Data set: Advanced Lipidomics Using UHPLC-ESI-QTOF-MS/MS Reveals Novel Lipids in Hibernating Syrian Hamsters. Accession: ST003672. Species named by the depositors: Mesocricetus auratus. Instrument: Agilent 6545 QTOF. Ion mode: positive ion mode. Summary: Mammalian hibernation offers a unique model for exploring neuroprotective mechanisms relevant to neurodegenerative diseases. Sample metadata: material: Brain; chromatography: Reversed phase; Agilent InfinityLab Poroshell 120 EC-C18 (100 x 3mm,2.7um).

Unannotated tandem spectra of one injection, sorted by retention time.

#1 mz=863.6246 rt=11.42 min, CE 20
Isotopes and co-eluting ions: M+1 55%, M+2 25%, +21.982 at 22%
>70%	781.6188
10-30%	782.6192
<10%	863.6231	722.5475	339.0390	843.6086	700.0857	602.5294	465.2216	765.5110	781.9387	723.5530	183.1664	598.5429	622.4445	658.2202

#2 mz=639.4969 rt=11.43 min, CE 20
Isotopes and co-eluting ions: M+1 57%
>70%	639.4935
30-70%	59.0608
<10%	621.2482	502.3722	116.1063	337.1790	608.5638

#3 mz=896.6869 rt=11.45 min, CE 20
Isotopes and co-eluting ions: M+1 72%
>70%	838.6304
30-70%	184.0742
10-30%	59.0599
<10%	784.5838	811.5995	839.6355	840.6026	281.0931	437.1956	785.5784	768.5919	868.5467	720.8164	654.6346	568.3309	812.4216	183.8308	862.9724	821.6374

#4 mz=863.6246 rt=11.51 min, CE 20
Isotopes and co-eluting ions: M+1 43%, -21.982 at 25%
>70%	863.6189
30-70%	184.0722	778.6148
10-30%	781.6212	810.5903	326.2772	598.5517	715.9906	185.0773	762.6002
<10%	75.0905	732.2289	752.5267

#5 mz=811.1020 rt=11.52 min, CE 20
>70%	751.5248	146.9815
30-70%	627.5322	752.5275	86.0963
10-30%	628.5336	605.5483
<10%	264.2693	630.6194

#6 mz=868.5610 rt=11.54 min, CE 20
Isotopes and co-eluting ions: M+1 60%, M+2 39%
>70%	810.5945	868.5573
10-30%	59.0612	683.5984	811.5915
<10%	751.5257	263.2331	177.0607	112.0946	812.6015	819.0353	726.2314	605.5634

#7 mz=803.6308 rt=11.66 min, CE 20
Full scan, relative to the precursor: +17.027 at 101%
>70%	59.0604
10-30%	605.5485
<10%	746.5623	60.0650	139.1218	81.0345	641.6183	746.6008	640.6078	124.1092	42.0353	184.0714	803.6193	372.1261	785.6472	453.3547

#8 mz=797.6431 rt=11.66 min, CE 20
>70%	59.0608
<10%	307.3279	42.0331	656.5671	164.0075	617.5892	439.3063	248.2418	565.0337	739.5749	144.1020

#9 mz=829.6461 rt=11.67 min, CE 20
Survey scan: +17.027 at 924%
>70%	59.0607
10-30%	668.6492
<10%	631.5589	772.5870	224.1033	284.2907	225.0305	168.1511	342.3055	371.3331	650.6401	57.0698	666.6345	293.2499	829.6572	645.5861	184.0760	750.4288	668.8970	615.0087	650.9230

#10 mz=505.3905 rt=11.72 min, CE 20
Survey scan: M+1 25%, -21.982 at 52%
>70%	59.0610
<10%	113.1137	97.1031	311.2958

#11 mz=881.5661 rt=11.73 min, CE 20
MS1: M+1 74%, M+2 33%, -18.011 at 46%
>70%	59.0604	823.5109
10-30%	189.0758	255.1739
<10%	824.5206	153.0884	824.6545	805.6099	142.1226	682.5790	168.1440	287.1451	831.8979

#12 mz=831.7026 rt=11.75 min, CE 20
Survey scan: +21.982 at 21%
>70%	184.0725
30-70%	831.6926
10-30%	59.0599	81.0342	371.3288
<10%	137.0958	632.5809	503.3784	669.6521	773.6217	550.3563	421.4019	668.6469	191.1126	787.3635	612.2202	413.3134

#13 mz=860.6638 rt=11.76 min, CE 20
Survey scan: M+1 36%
>70%	860.6577
10-30%	184.0698	802.6346
<10%	59.0616	803.6298	579.5121	309.1897	297.3149	779.5793	719.6137	825.3240	641.6357	803.5494

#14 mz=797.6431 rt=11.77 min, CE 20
>70%	779.6595	59.0600
30-70%	617.6040
10-30%	599.5984	264.2707	635.6176	797.6408	616.6042	639.5001
<10%	265.2704	587.5886	639.5588	721.5632	282.2838	444.3329	780.6365	781.2289	738.5712	656.5577	184.0696	618.6013	780.0444

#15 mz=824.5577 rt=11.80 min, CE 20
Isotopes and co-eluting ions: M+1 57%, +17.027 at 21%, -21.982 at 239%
>70%	824.5552
<10%	59.0615	765.5305	319.2825	283.2659	551.5110	247.2404	641.5385	146.9830	162.1120	467.2557	269.2450	691.5445	654.2736	702.5286

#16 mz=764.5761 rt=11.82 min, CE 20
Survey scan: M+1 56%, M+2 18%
>70%	102.1282
<10%	101.1068	547.4651	59.0615	308.9696	186.0765	465.3121	588.9297	392.9834	579.5279

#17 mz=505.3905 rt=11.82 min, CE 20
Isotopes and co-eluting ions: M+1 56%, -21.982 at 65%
>70%	59.0609
<10%	290.9821	185.1531	149.0171	199.1637	237.1113	232.1457

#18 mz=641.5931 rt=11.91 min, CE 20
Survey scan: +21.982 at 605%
>70%	59.0598	641.5903
30-70%	284.2677
10-30%	283.2651	337.2692
<10%	60.0640	164.0297	340.2826	606.5469	239.2356	463.3319	264.2661	341.3000	81.0720

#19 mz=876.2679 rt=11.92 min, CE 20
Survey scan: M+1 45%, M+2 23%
>70%	59.0604
<10%	60.0651	309.2773	383.2454	269.1804	794.6464	714.5217

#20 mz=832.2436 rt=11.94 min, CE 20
>70%	774.6363

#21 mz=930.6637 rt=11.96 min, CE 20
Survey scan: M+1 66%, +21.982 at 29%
>70%	854.6463
10-30%	870.6352	395.2959	848.6562	613.5966	855.6495
<10%	838.6333	634.5764	832.6758	572.3599	59.0644

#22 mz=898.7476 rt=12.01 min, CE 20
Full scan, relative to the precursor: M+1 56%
>70%	59.0602
10-30%	898.7401
<10%	60.0629	650.6478	611.4533	75.0928	626.4664	652.4134	584.2314

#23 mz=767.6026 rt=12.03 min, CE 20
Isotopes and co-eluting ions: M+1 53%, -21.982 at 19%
>70%	59.0610	767.5999
10-30%	685.4320	486.9981
<10%	526.9849	486.2749	97.0997	283.2602	341.3338

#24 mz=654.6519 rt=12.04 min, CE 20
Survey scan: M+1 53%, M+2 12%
>70%	59.0607
<10%	283.2607	89.0596	569.4464	367.3536	597.3366	637.4861

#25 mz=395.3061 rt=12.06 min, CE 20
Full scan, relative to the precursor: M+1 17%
>70%	59.0608
10-30%	71.0890
<10%	89.0569	325.2860	195.1221	133.0872	296.2206	58.0747	101.0612	251.1613	245.1353	45.0343

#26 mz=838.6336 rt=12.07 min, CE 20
>70%	59.0599
30-70%	779.6118	655.6143	655.5621
10-30%	654.6181	146.9788	172.1157	778.6184	341.2639	732.4948
<10%	676.6645	656.6122	780.6024	803.7167	60.0623	361.8676	521.0892	558.9192

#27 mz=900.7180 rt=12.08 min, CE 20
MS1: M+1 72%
>70%	842.6636
30-70%	59.0602	184.0710	843.6611
10-30%	532.2771	104.1031	724.9759	843.5889	883.7133
<10%	236.2373	840.6132	842.9933	657.5748	420.4106	768.9586	579.4942

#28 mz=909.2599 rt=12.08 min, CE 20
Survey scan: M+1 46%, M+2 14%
>70%	59.0617
30-70%	909.2574	221.0806	355.0686
10-30%	429.0866	268.9996	207.0315	117.0901	567.3248	431.0829	223.0833	872.6088	432.0804	614.2791	357.0642	608.6462	430.0830	340.2243	358.0702	839.6257	343.0192
<10%	505.1046	356.0752	337.1984	892.2487	661.6023	284.0505	850.6813

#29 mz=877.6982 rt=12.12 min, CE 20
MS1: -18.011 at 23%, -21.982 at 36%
>70%	877.6935
30-70%	59.0609
<10%	856.7042	185.0774	496.2383	181.1216	283.2603	178.1168	479.3280

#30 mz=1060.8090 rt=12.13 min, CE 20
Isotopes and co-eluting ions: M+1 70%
>70%	663.4348	623.5057	1002.7537
30-70%	841.0571	850.4529	309.2814	1003.7628	283.2837	617.1921
10-30%	506.3034	862.6250	867.8419	980.5997
